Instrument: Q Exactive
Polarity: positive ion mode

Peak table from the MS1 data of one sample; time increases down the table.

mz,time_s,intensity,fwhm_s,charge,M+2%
852.177,414,5.2e4,11,-,-
144.029,414,5.1e4,32,-,-
116.066,416,1.2e5,6,-,-
250.051,416,5.9e4,48,-,-
224.039,416,5.7e4,18,-,-
510.162,416,4.3e4,30,-,-
249.108,417,2.6e5,30,-,-
293.097,417,2.3e5,63,-,-
113.071,417,1.9e5,6,-,-
165.087,417,1.8e5,6,-,-
116.066,417,1.8e5,11,-,-
294.132,417,1.5e5,30,-,-
161.165,417,1.5e5,36,-,-
123.097,417,1.4e5,18,-,-
103.039,417,1.1e5,21,-,-
306.129,417,1.1e5,37,-,-
184.145,417,5.8e4,12,-,-
393.161,417,4.8e4,15,-,-
127.087,417,4.7e4,27,-,-
496.147,417,4.5e4,33,-,-
117.113,417,4.3e4,29,-,-
404.118,419,2.1e5,14,-,-
101.060,419,5.1e4,144,-,-
165.127,419,4.6e4,11,-,-
289.102,420,3.4e5,26,1,-
116.066,420,3.0e5,17,-,-
117.068,420,1.4e5,9,-,-
417.023,420,6.0e4,48,-,-
255.008,420,5.9e4,20,-,-
295.116,420,5.8e4,22,-,-
189.985,420,5.0e4,66,-,-
132.095,420,4.2e4,15,-,-
146.165,422,2.1e5,26,-,-
389.166,422,7.6e4,25,-,-
333.172,422,6.8e4,24,-,-
601.334,422,5.4e4,20,-,-
157.134,422,5.2e4,26,-,-
286.248,422,4.4e4,18,-,-
122.080,423,8.8e4,12,-,-
174.998,423,7.9e4,21,-,-
177.088,423,5.5e4,27,-,-
183.062,423,4.9e4,45,-,-
168.077,423,4.6e4,26,-,-
209.003,425,1.3e5,14,-,-
413.141,425,5.8e4,17,-,-
130.123,425,5.8e4,12,-,-
116.057,425,5.6e4,11,-,-
390.150,425,3.9e4,12,-,-
537.166,425,3.8e4,18,-,-
327.158,426,3.3e5,24,1,-
116.103,426,3.2e5,21,-,-
527.200,426,2.5e5,27,1,-
158.092,426,1.2e5,15,-,-
469.146,426,1.0e5,36,-,-
179.035,426,8.7e4,15,-,-
493.133,426,6.9e4,13,-,-
160.133,426,6.6e4,57,-,-
237.169,426,6.3e4,110,-,-
178.144,426,6.2e4,8,-,-
507.150,426,5.8e4,18,-,-
101.107,426,5.7e4,12,-,-
115.938,426,5.6e4,18,-,-
514.159,426,5.1e4,32,-,-
509.150,426,4.8e4,12,-,-
438.378,426,4.5e4,29,-,-
203.175,426,4.3e4,9,-,-
122.048,426,4.1e4,14,-,-
206.077,428,4.1e5,29,-,-
270.148,428,3.4e5,26,1,-
181.028,428,2.4e5,29,-,-
509.189,428,2.1e5,14,1,-
176.139,428,2.0e5,45,-,-
367.094,428,1.6e5,59,-,-
461.358,428,1.6e5,75,-,-
331.063,428,1.4e5,15,-,-
228.086,428,1.2e5,12,-,-
231.134,428,1.0e5,15,-,-
239.087,428,9.6e4,12,-,-
526.204,428,7.9e4,27,-,-
208.075,428,7.2e4,23,-,-
159.186,428,7.1e4,41,-,-
163.111,428,6.6e4,21,-,-
174.124,428,5.8e4,6,-,-
164.007,428,5.7e4,23,-,-
160.035,428,5.4e4,11,-,-
307.123,428,5.0e4,18,-,-
508.193,428,5.0e4,14,-,-
129.139,428,4.8e4,17,-,-
198.087,428,4.7e4,12,-,-
424.104,428,4.4e4,12,-,-
236.998,428,4.4e4,17,-,-
641.219,428,4.1e4,12,-,-
439.005,428,4.1e4,32,-,-
226.122,429,4.0e5,16,-,-
501.063,429,3.9e5,13,1,-
495.174,429,2.3e5,29,1,-
173.201,429,2.3e5,54,-,-
124.024,429,1.7e5,27,-,-
116.077,429,1.4e5,12,-,-
222.055,429,1.1e5,29,-,-
162.009,429,1.0e5,36,-,-
122.080,429,9.5e4,22,-,-
177.160,429,9.3e4,18,-,-
140.002,429,8.0e4,39,-,-
532.172,429,5.8e4,17,-,-
309.040,429,5.3e4,23,-,-
260.196,429,5.3e4,12,-,-
253.129,429,4.3e4,17,-,-
116.066,431,4.4e5,25,-,-
573.205,431,3.2e5,9,1,-
526.157,431,3.0e5,21,1,-
116.038,431,2.7e5,18,-,-
205.118,431,2.4e5,13,-,-
116.105,431,2.2e5,12,-,-
517.037,431,1.8e5,12,-,-
555.194,431,1.4e5,10,-,-
500.066,431,1.1e5,12,-,-
199.001,431,1.0e5,26,-,-
494.177,431,8.7e4,15,-,-
593.147,431,8.3e4,12,-,-
477.044,431,7.7e4,15,-,-
334.160,431,7.1e4,15,-,-
122.049,431,5.7e4,15,-,-
481.114,431,5.7e4,19,-,-
570.182,431,5.3e4,9,-,-
245.124,431,4.9e4,17,-,-
687.225,432,4.4e5,7,1,-
594.145,432,3.7e5,12,-,-
168.069,432,3.6e5,90,-,-
494.131,432,3.1e5,15,1,-
304.150,432,2.3e5,10,-,-
157.097,432,2.1e5,28,-,-
116.076,432,2.0e5,24,-,-
191.102,432,2.0e5,9,-,-
508.147,432,2.0e5,21,-,-
560.165,432,1.7e5,12,-,-
201.087,432,1.6e5,16,-,-
693.239,432,1.6e5,9,-,-
691.219,432,1.5e5,10,-,-
495.055,432,1.3e5,12,-,-
536.142,432,1.3e5,12,-,-
686.227,432,1.2e5,7,-,-
426.104,432,1.2e5,15,-,-
497.142,432,1.1e5,12,-,-
571.164,432,1.0e5,9,-,-
525.161,432,9.7e4,20,-,-
500.144,432,9.6e4,15,-,-
578.176,432,9.5e4,10,-,-
669.215,432,9.4e4,6,-,-
460.073,432,9.2e4,13,-,-
524.141,432,8.9e4,9,-,-
473.142,432,8.1e4,12,-,-
172.060,432,8.1e4,16,-,-
372.070,432,7.3e4,13,-,-
219.019,432,7.1e4,27,-,-
600.159,432,7.1e4,12,-,-
430.158,432,6.9e4,10,-,-
610.117,432,6.3e4,9,-,-
310.113,432,6.1e4,7,-,-
420.094,432,6.1e4,10,-,-
238.128,432,5.9e4,9,-,-
609.193,432,5.2e4,12,-,-
367.134,432,5.2e4,10,-,-
124.089,432,4.6e4,12,-,-
461.070,434,3.9e5,15,1,-
376.134,434,3.1e5,16,1,-
190.107,434,3.1e5,25,-,-
424.144,434,3.0e5,13,-,-
283.132,434,2.6e5,22,-,-
130.050,434,2.6e5,13,-,-
553.154,434,2.2e5,9,-,-
465.152,434,2.1e5,10,-,-
576.157,434,2.0e5,10,-,-
245.076,434,1.7e5,15,-,-
282.083,434,1.5e5,13,-,-
440.139,434,1.2e5,12,-,-
319.095,434,9.9e4,13,-,-
122.089,434,9.4e4,18,-,-
332.078,434,9.3e4,10,-,-
242.113,434,8.8e4,13,-,-
510.162,434,8.2e4,12,-,-
655.199,434,7.3e4,10,-,-
213.087,434,6.9e4,19,-,-
562.119,434,6.3e4,12,-,-
517.171,434,6.2e4,7,-,-
382.148,434,6.1e4,10,-,-
319.124,434,6.0e4,15,-,-
291.071,434,5.0e4,15,-,-
310.164,434,4.5e4,9,-,-
289.146,434,4.2e4,13,-,-
395.097,435,3.5e5,69,-,-
511.158,435,3.2e5,12,1,-
187.108,435,3.0e5,12,-,-
558.146,435,2.6e5,13,-,-
478.084,435,2.4e5,16,-,-
201.039,435,2.3e5,18,-,-
515.153,435,1.5e5,15,-,-
493.148,435,1.5e5,10,-,-
258.108,435,1.3e5,12,-,-
350.088,435,1.2e5,12,-,-
